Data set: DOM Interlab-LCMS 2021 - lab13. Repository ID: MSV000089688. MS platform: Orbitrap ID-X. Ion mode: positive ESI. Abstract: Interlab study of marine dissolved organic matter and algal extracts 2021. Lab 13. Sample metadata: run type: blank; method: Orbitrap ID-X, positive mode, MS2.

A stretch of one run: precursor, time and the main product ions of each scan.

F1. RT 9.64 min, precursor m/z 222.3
58.1  44, 59.1  8, 91.1  29, 112.1  15, 118.2  9, 119.2  42, 135.2  35, 140.1  8, 153.1  8, 163.2  13, 173.5  13, 178.3  40, 222.3  100, 222.4  7

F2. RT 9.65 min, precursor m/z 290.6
57.1  4, 58.1  2, 71.2  3, 74.1  6, 88.2  7, 122.2  7, 132.3  2, 172.0  2, 173.5  14, 195.2  2, 242.5  38, 250.4  6, 272.5  2, 290.6  100

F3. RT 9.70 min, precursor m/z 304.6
58.1  11, 71.2  17, 74.1  18, 85.2  7, 87.0  4, 119.2  4, 122.2  46, 142.8  4, 173.5  8, 173.5  7, 222.0  4, 273.5  5, 304.5  7, 304.6  100

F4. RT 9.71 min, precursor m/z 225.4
85.0  31, 100.2  30, 101.2  49, 115.1  21, 119.1  49, 120.1  100, 126.1  21, 142.1  37, 143.1  74, 164.1  25, 164.1  35, 173.5  29, 187.1  20, 187.2  35

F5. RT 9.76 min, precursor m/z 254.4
85.0  27, 87.1  4, 91.1  5, 100.2  3, 103.1  3, 108.2  3, 126.1  12, 144.1  10, 167.2  8, 173.5  8, 198.3  100, 231.2  3, 254.4  40, 254.5  11

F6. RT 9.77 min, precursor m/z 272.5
57.1  4, 62.4  3, 86.1  7, 91.2  3, 97.0  3, 100.2  12, 101.8  3, 105.7  3, 133.2  3, 173.5  9, 221.3  3, 254.5  100, 255.5  3, 272.5  26

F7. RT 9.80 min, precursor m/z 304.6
58.1  7, 59.9  5, 71.2  11, 71.4  6, 74.1  15, 85.2  6, 113.2  11, 122.2  42, 159.1  6, 173.5  28, 241.4  6, 263.3  6, 304.5  8, 304.6  100

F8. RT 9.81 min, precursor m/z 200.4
56.0  63, 57.1  17, 73.0  8, 115.1  100, 118.1  19, 132.1  8, 136.1  27, 138.1  67, 154.1  15, 159.1  38, 173.5  17, 177.1  19, 200.2  9, 200.4  68

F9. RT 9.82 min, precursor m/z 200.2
56.0  65, 108.1  9, 114.1  10, 115.1  100, 118.1  18, 136.1  27, 138.1  81, 154.1  19, 159.1  43, 173.5  10, 177.1  25, 200.2  13, 200.3  11, 200.4  32

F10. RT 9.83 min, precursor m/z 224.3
58.1  13, 60.1  7, 79.1  18, 91.1  13, 93.2  66, 114.1  52, 121.2  26, 132.1  19, 142.1  17, 155.1  26, 160.1  19, 165.2  39, 183.2  23, 224.4  100

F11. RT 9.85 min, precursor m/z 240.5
57.1  12, 58.7  6, 78.3  7, 80.1  8, 84.8  7, 95.2  6, 111.2  6, 115.1  11, 138.1  6, 143.1  7, 167.7  6, 173.5  21, 196.0  7, 240.5  100

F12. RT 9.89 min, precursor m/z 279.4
84.7  18, 101.2  18, 117.3  16, 126.1  16, 146.8  21, 171.9  15, 172.1  26, 173.5  19, 173.5  23, 202.2  39, 216.1  23, 217.2  20, 219.3  44, 220.3  100

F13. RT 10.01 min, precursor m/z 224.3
58.1  14, 79.1  19, 91.1  10, 93.2  63, 98.1  8, 114.1  72, 121.2  25, 132.1  11, 142.1  40, 155.1  8, 160.1  15, 165.2  40, 183.2  7, 224.4  100

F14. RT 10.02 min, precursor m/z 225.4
61.1  15, 85.0  40, 93.2  11, 94.2  12, 100.1  10, 100.2  36, 117.1  16, 118.1  49, 141.1  10, 144.1  22, 162.1  19, 162.2  16, 225.4  34, 225.4  100

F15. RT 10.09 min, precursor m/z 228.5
60.1  8, 81.2  10, 95.2  19, 102.1  12, 109.2  11, 115.1  11, 119.1  16, 120.1  42, 142.1  8, 143.1  8, 146.1  8, 164.1  17, 164.1  19, 228.5  100

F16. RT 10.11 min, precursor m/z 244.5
57.1  11, 59.9  6, 62.1  10, 69.7  6, 71.6  6, 76.5  5, 81.6  7, 173.5  26, 244.5  100

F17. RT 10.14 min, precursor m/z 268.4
55.1  6, 64.1  4, 66.6  5, 77.5  4, 85.7  4, 91.1  4, 158.2  6, 169.3  4, 170.2  12, 172.2  4, 173.5  8, 212.3  100, 227.9  5, 268.4  45

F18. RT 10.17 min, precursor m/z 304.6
58.1  4, 71.2  3, 74.1  6, 88.2  5, 113.2  14, 118.2  4, 122.2  3, 162.1  2, 173.5  6, 256.5  37, 286.6  3, 304.5  3, 304.6  4, 304.6  100

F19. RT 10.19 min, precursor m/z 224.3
58.1  12, 60.1  8, 79.1  16, 91.1  9, 93.2  60, 114.1  57, 121.2  23, 132.1  21, 142.1  17, 155.1  28, 160.1  23, 165.2  39, 183.2  24, 224.4  100

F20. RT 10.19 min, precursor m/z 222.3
58.1  57, 91.1  31, 112.1  25, 118.2  11, 119.2  40, 135.2  30, 140.1  15, 141.1  8, 158.1  9, 163.2  22, 173.5  6, 178.3  34, 222.3  100, 222.4  7

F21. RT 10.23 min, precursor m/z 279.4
60.3  11, 80.3  10, 81.7  9, 82.2  10, 94.3  10, 98.4  11, 134.3  10, 172.1  13, 173.5  100, 219.3  22, 220.3  78, 221.3  10, 239.2  10, 241.7  10

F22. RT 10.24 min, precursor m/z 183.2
57.0  13, 60.0  29, 73.0  18, 81.2  7, 95.2  7, 114.1  80, 119.1  90, 123.2  10, 132.1  29, 142.1  9, 142.1  100, 155.1  55, 160.1  11, 173.5  10

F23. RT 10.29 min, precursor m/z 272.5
57.1  8, 57.2  2, 58.1  19, 71.2  5, 104.2  19, 121.9  2, 144.8  2, 173.5  5, 174.9  2, 179.0  1, 214.1  2, 231.5  8, 254.5  3, 272.5  100

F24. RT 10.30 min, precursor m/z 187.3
52.9  5, 55.1  14, 69.9  4, 78.2  4, 83.2  30, 88.1  100, 103.7  4, 105.2  5, 109.6  4, 111.6  4, 120.1  9, 173.5  11, 175.0  4, 187.3  50

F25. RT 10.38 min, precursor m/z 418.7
71.2  10, 111.2  41, 129.2  36, 134.8  9, 147.2  22, 149.2  20, 173.5  35, 173.5  11, 183.3  23, 201.3  100, 255.4  10, 329.5  13, 401.6  60, 402.6  15

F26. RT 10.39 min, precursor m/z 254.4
59.1  3, 63.3  4, 83.1  6, 85.0  26, 91.1  4, 99.1  3, 126.1  8, 144.1  14, 167.2  9, 173.5  12, 198.3  100, 206.2  3, 215.3  4, 254.4  60

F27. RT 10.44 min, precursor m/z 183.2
57.0  10, 60.0  22, 73.0  14, 95.2  8, 111.8  6, 114.1  54, 119.1  56, 123.2  10, 132.1  26, 142.1  100, 155.1  36, 173.5  15, 183.2  9, 183.4  18

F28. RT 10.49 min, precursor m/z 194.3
58.1  23, 71.0  4, 107.2  10, 112.1  9, 123.2  3, 130.1  4, 130.1  12, 135.2  82, 149.2  5, 153.1  5, 153.2  7, 173.5  8, 176.2  8, 194.3  100

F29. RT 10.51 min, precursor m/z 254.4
83.1  6, 85.0  19, 91.1  6, 95.2  6, 101.7  3, 103.1  4, 126.1  10, 144.1  10, 154.6  4, 167.2  5, 173.5  11, 198.3  100, 254.4  46, 254.5  5

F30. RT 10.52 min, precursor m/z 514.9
89.1  10, 107.4  4, 115.5  4, 117.0  4, 128.0  4, 145.5  4, 171.3  100, 172.3  11, 173.1  4, 173.5  10, 173.5  23, 193.6  4, 497.8  8, 514.9  4

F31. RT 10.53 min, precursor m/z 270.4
158.2  96, 173.5  10, 214.3  48, 270.4  100

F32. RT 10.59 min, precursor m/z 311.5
111.2  5, 135.2  10, 153.2  12, 161.3  11, 173.5  13, 191.3  8, 209.3  100, 210.3  7, 237.3  72, 255.4  20, 270.5  8, 293.5  10, 311.5  6, 311.5  12

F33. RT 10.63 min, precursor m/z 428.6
88.4  2, 164.9  1, 173.5  12, 273.3  3, 288.4  5, 289.4  4, 316.4  9, 329.4  2, 355.7  2, 372.5  26, 373.5  4, 402.4  2, 406.9  2, 428.6  100

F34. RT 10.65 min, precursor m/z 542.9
89.1  15, 101.2  100, 102.2  4, 133.2  14, 173.5  37, 177.3  5, 222.1  5, 295.6  4, 327.5  19, 333.6  4, 379.7  5, 431.6  4, 525.9  7, 540.6  5

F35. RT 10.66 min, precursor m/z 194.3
58.1  23, 107.1  3, 107.2  10, 112.1  9, 112.1  4, 130.1  5, 135.2  76, 148.2  3, 153.1  7, 153.2  4, 173.5  8, 176.2  9, 194.3  100, 194.3  5

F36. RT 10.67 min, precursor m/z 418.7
71.2  13, 101.2  11, 111.2  37, 129.2  35, 147.2  13, 149.2  15, 173.5  21, 183.3  29, 201.3  100, 229.4  11, 329.5  16, 383.6  14, 401.6  62, 402.6  9

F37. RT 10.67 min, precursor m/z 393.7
71.9  4, 89.1  6, 90.9  4, 92.3  5, 116.7  5, 159.1  5, 172.3  4, 173.5  16, 173.5  8, 195.3  14, 242.2  4, 322.6  6, 376.6  100, 377.6  20

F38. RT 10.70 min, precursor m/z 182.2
58.0  7, 68.1  4, 82.2  4, 117.1  19, 118.1  5, 140.1  64, 141.1  5, 141.1  11, 141.3  7, 167.2  47, 173.5  11, 182.2  100, 182.3  5, 182.4  7

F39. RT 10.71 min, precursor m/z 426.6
68.9  3, 78.6  4, 87.5  3, 101.2  6, 173.5  23, 355.5  5, 358.2  3, 370.5  15, 371.5  5, 383.2  3, 411.6  27, 424.5  4, 426.6  100, 426.7  6

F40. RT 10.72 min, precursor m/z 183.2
57.0  8, 60.0  20, 73.0  12, 101.2  7, 114.1  59, 119.1  71, 132.1  24, 142.1  11, 142.1  100, 155.1  41, 173.5  22, 183.2  11, 183.2  21, 183.4  14

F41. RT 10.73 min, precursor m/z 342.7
62.0  5, 65.5  5, 76.8  6, 96.8  6, 111.0  6, 163.2  11, 173.5  10, 173.5  9, 179.7  6, 240.5  13, 251.8  6, 301.4  6, 330.8  6, 342.7  100

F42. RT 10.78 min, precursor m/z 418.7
71.2  7, 85.2  8, 101.2  17, 111.2  36, 129.2  42, 147.2  20, 149.2  13, 173.5  15, 183.3  23, 201.3  100, 255.4  7, 329.5  12, 401.6  56, 402.6  15

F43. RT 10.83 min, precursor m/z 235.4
57.1  100, 109.1  3, 110.1  7, 123.2  5, 151.2  10, 154.1  4, 161.2  12, 173.5  12, 175.2  5, 179.2  60, 180.3  4, 217.3  10, 235.4  77, 235.4  8

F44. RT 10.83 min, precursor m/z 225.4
85.0  31, 94.2  15, 100.1  19, 100.2  30, 114.1  20, 117.1  33, 118.1  100, 140.1  18, 141.1  37, 144.1  21, 162.1  41, 185.2  16, 225.4  39, 225.4  91

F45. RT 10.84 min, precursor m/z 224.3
58.1  12, 79.1  17, 91.1  11, 93.2  58, 98.1  12, 114.1  100, 121.2  23, 132.1  15, 142.1  55, 155.1  16, 160.1  20, 165.2  40, 183.2  14, 224.4  93

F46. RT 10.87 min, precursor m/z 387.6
71.1  7, 83.1  11, 83.6  3, 94.2  3, 111.8  3, 173.5  14, 175.2  45, 216.3  6, 231.3  7, 275.3  12, 331.5  100, 332.5  17, 387.6  25, 387.6  4

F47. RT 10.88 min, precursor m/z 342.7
83.2  13, 100.6  5, 105.1  6, 120.5  5, 140.1  6, 146.4  5, 159.7  5, 163.2  10, 173.5  18, 186.4  30, 232.7  6, 240.5  10, 278.1  5, 342.7  100

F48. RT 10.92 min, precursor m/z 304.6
58.1  14, 91.1  41, 92.1  1, 212.4  27, 213.5  1, 304.6  100

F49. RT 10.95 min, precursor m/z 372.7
71.8  5, 75.1  10, 76.0  5, 93.1  19, 95.6  5, 141.8  5, 168.1  5, 173.5  19, 243.5  5, 268.5  28, 269.5  100, 270.5  11, 355.4  7, 372.7  66

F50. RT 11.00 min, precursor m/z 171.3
55.1  25, 65.0  5, 70.1  7, 72.1  73, 83.2  18, 89.2  63, 111.0  4, 129.5  4, 130.2  5, 130.3  12, 144.4  4, 156.4  5, 164.0  4, 171.3  100

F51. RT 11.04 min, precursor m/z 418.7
71.2  16, 101.2  10, 111.2  35, 123.4  7, 129.2  42, 147.2  17, 149.2  14, 173.5  27, 183.3  22, 201.3  100, 202.3  10, 329.5  8, 401.6  52, 402.6  8

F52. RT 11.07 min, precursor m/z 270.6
56.7  3, 57.1  4, 58.1  4, 74.2  5, 95.2  3, 112.8  3, 173.5  17, 173.5  6, 201.3  6, 225.4  10, 230.5  10, 253.4  16, 270.5  4, 270.6  100

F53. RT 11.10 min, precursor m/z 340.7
68.6  5, 71.1  7, 72.5  5, 85.2  8, 125.5  5, 146.5  5, 155.3  100, 156.3  8, 173.5  7, 173.5  16, 186.4  8, 202.2  4, 260.4  5, 340.7  52

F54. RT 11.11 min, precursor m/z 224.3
58.1  14, 73.0  11, 79.1  20, 91.1  11, 93.2  61, 114.1  99, 121.2  26, 132.1  36, 142.1  32, 155.1  70, 160.1  35, 165.2  40, 183.2  55, 224.4  100

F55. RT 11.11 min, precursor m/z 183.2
57.0  14, 60.0  20, 73.0  10, 91.0  7, 101.1  22, 114.1  85, 119.1  100, 132.1  16, 142.1  17, 142.1  70, 155.1  16, 160.1  7, 173.5  15, 183.4  10

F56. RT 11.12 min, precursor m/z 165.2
79.1  2, 92.1  1, 95.1  4, 105.1  1, 107.1  9, 107.2  2, 107.2  2, 109.2  2, 122.2  22, 125.2  1, 135.2  3, 150.2  13, 165.2  100, 165.3  2

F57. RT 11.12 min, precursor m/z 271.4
58.1  2, 173.5  2, 197.3  3, 201.3  6, 201.3  2, 207.3  2, 210.3  3, 225.4  26, 229.3  12, 230.5  10, 243.4  3, 253.4  40, 256.4  4, 271.4  100

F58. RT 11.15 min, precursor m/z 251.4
57.1  100, 59.1  17, 69.1  7, 81.2  32, 97.2  23, 135.2  7, 149.2  19, 159.3  16, 173.5  12, 173.5  16, 177.3  60, 195.3  39, 205.3  25, 251.4  99

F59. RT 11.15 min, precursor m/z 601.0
82.3  4, 89.1  13, 101.2  100, 102.2  5, 133.2  12, 173.5  7, 173.5  7, 173.5  9, 178.2  4, 193.8  5, 217.4  4, 307.6  4, 371.6  8, 584.0  5

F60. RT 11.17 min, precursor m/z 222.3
58.1  50, 91.1  22, 112.1  31, 119.2  36, 130.1  15, 135.2  33, 153.1  18, 158.1  13, 163.2  16, 164.2  13, 173.5  15, 178.3  30, 181.2  20, 222.3  100

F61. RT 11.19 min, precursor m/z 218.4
57.1  8, 70.1  5, 88.2  15, 105.0  4, 106.2  7, 113.1  5, 115.1  13, 126.5  4, 136.1  6, 154.1  10, 173.5  11, 177.1  20, 200.4  9, 218.4  100

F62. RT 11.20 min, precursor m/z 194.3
56.5  3, 58.1  18, 107.2  10, 112.1  9, 112.1  4, 130.1  3, 130.1  5, 135.2  78, 153.1  4, 153.2  5, 173.5  6, 173.5  6, 176.2  8, 194.3  100

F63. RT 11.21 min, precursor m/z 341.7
60.6  4, 66.9  4, 72.1  5, 86.2  4, 105.3  4, 121.2  5, 149.2  14, 173.5  15, 288.5  4, 296.6  100, 297.6  11, 301.4  9, 341.6  12, 341.7  84

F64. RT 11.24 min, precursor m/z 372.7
64.4  4, 75.1  17, 89.3  4, 91.0  5, 93.1  24, 94.4  4, 102.4  4, 116.2  6, 120.2  6, 170.8  4, 173.5  12, 173.5  4, 297.3  5, 372.7  100

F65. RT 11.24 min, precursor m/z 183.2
57.0  8, 60.0  26, 73.0  13, 114.1  52, 119.1  66, 123.2  6, 132.1  21, 142.1  7, 142.1  100, 155.1  44, 173.5  6, 173.5  17, 183.2  8, 183.4  6

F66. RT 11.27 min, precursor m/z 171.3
50.7  4, 55.1  23, 62.5  4, 70.1  4, 72.1  75, 83.2  18, 89.2  62, 120.4  4, 125.0  4, 130.3  10, 142.8  4, 155.4  4, 165.9  4, 171.3  100

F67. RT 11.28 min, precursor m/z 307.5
69.2  6, 69.6  7, 96.4  7, 97.1  6, 118.6  6, 137.2  6, 173.5  24, 185.1  7, 193.1  6, 203.1  9, 221.1  21, 244.2  7, 287.8  7, 307.5  100

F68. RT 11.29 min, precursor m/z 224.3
58.1  18, 73.0  10, 79.1  19, 93.2  66, 114.1  100, 121.2  23, 132.1  37, 142.1  32, 155.1  74, 160.1  35, 165.2  43, 179.2  10, 183.2  60, 224.4  99

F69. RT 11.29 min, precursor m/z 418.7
71.2  10, 101.2  18, 111.2  33, 129.2  40, 147.2  21, 149.2  20, 173.5  7, 173.5  28, 183.3  26, 201.3  100, 202.3  9, 401.6  66, 402.6  8, 405.6  9

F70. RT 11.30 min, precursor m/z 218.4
70.1  6, 88.2  13, 106.2  8, 115.1  5, 138.1  8, 154.1  7, 173.5  7, 173.5  8, 177.1  9, 177.1  8, 195.2  6, 200.4  11, 218.2  5, 218.4  100

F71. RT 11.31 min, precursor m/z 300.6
57.1  12, 58.1  24, 71.2  6, 74.5  5, 89.1  6, 93.5  5, 101.6  4, 104.2  25, 155.4  4, 173.5  15, 196.2  5, 239.1  5, 259.5  4, 300.6  100

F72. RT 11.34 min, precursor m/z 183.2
57.0  20, 60.0  29, 73.0  14, 91.0  7, 98.1  7, 101.1  29, 114.1  95, 119.1  100, 129.1  7, 132.1  11, 142.1  13, 142.1  61, 155.1  15, 160.1  7

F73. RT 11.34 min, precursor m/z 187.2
51.5  5, 55.1  12, 62.4  4, 83.2  26, 88.1  100, 98.8  5, 105.2  5, 119.1  11, 142.1  12, 143.1  13, 146.2  10, 164.5  5, 173.5  62, 187.3  45

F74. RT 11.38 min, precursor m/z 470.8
71.2  32, 85.2  21, 89.1  100, 117.2  7, 130.2  8, 133.2  71, 173.5  17, 177.3  31, 215.4  13, 259.5  9, 327.5  36, 453.8  78, 454.8  22, 470.8  26

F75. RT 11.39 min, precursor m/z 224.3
58.1  13, 79.1  14, 91.1  10, 93.2  58, 114.1  100, 121.2  27, 132.1  36, 142.1  29, 155.1  69, 160.1  34, 165.2  38, 183.2  57, 201.2  9, 224.4  94

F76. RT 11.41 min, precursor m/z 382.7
69.1  7, 71.2  42, 85.2  21, 89.1  100, 115.2  15, 130.2  10, 133.2  55, 173.5  29, 177.3  10, 239.4  58, 359.4  12, 365.7  73, 366.7  21, 382.4  24

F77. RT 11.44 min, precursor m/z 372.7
63.1  2, 73.9  2, 74.5  2, 75.1  13, 82.9  2, 93.1  15, 116.1  2, 116.2  22, 120.2  3, 144.7  3, 173.5  18, 173.5  9, 319.9  3, 372.7  100

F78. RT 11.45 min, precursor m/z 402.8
173.5  2, 283.5  100, 284.5  17, 402.8  39

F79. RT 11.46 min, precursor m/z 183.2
57.0  7, 60.0  19, 73.0  10, 114.1  54, 119.1  54, 123.2  5, 132.1  13, 142.1  5, 142.1  100, 155.1  37, 160.1  6, 173.5  10, 183.2  9, 183.2  5

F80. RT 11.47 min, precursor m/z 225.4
93.2  8, 99.1  10, 100.1  16, 100.2  15, 114.1  16, 117.1  31, 118.1  100, 140.1  19, 141.1  27, 144.1  18, 162.1  38, 185.2  20, 225.4  20, 225.4  40

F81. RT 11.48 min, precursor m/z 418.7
71.2  8, 101.2  18, 111.2  39, 129.2  43, 147.2  16, 149.2  22, 173.5  28, 183.3  22, 201.3  100, 202.3  11, 264.7  8, 329.5  17, 401.6  64, 402.6  14

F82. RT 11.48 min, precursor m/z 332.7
91.1  35, 92.1  2, 165.2  1, 173.5  1, 240.5  26, 241.5  3, 332.7  100

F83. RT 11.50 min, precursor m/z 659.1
87.9  6, 89.1  8, 101.2  100, 133.2  10, 134.8  5, 173.5  56, 177.3  6, 372.3  6, 389.9  6, 433.9  6, 448.1  6, 459.7  12, 596.1  5, 659.1  8

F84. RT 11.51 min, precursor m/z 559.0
85.2  17, 89.1  100, 117.2  9, 130.2  7, 133.2  53, 173.5  58, 177.3  22, 221.4  8, 259.5  7, 415.7  10, 436.0  7, 541.9  44, 542.9  23, 559.0  36

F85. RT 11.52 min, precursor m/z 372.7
66.1  2, 72.3  2, 75.1  7, 78.1  3, 93.1  18, 101.2  2, 109.4  2, 110.7  3, 116.2  24, 120.2  8, 146.3  3, 173.5  16, 283.5  8, 372.7  100

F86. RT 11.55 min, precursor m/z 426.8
95.2  3, 173.5  3, 173.5  3, 309.6  100, 310.6  19, 411.7  3

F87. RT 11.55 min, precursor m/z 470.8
71.2  29, 85.2  24, 89.1  100, 130.2  10, 133.2  71, 173.5  10, 173.5  10, 177.3  25, 215.4  17, 259.5  7, 327.5  24, 453.8  80, 454.8  26, 470.8  18

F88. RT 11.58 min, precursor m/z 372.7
72.2  3, 75.1  11, 93.1  21, 94.0  3, 116.2  25, 120.2  6, 173.5  28, 176.8  4, 189.3  3, 283.5  78, 284.5  14, 372.6  5, 372.7  18, 372.7  100

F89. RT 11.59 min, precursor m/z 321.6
71.2  33, 85.2  19, 89.1  100, 107.2  7, 130.2  10, 133.2  33, 158.4  3, 173.5  14, 177.3  7, 195.3  26, 215.4  3, 280.4  14, 321.5  4, 321.6  16

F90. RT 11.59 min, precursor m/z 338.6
69.1  4, 71.2  38, 85.2  17, 89.1  100, 107.2  5, 113.3  4, 133.2  41, 151.2  5, 173.5  8, 177.3  8, 195.3  46, 215.4  4, 321.6  69, 322.6  13

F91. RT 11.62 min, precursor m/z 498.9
81.8  5, 89.1  19, 89.2  5, 133.2  28, 173.5  28, 173.5  9, 199.4  100, 200.4  13, 283.5  38, 302.2  5, 457.4  5, 481.8  5, 496.6  5, 498.9  7
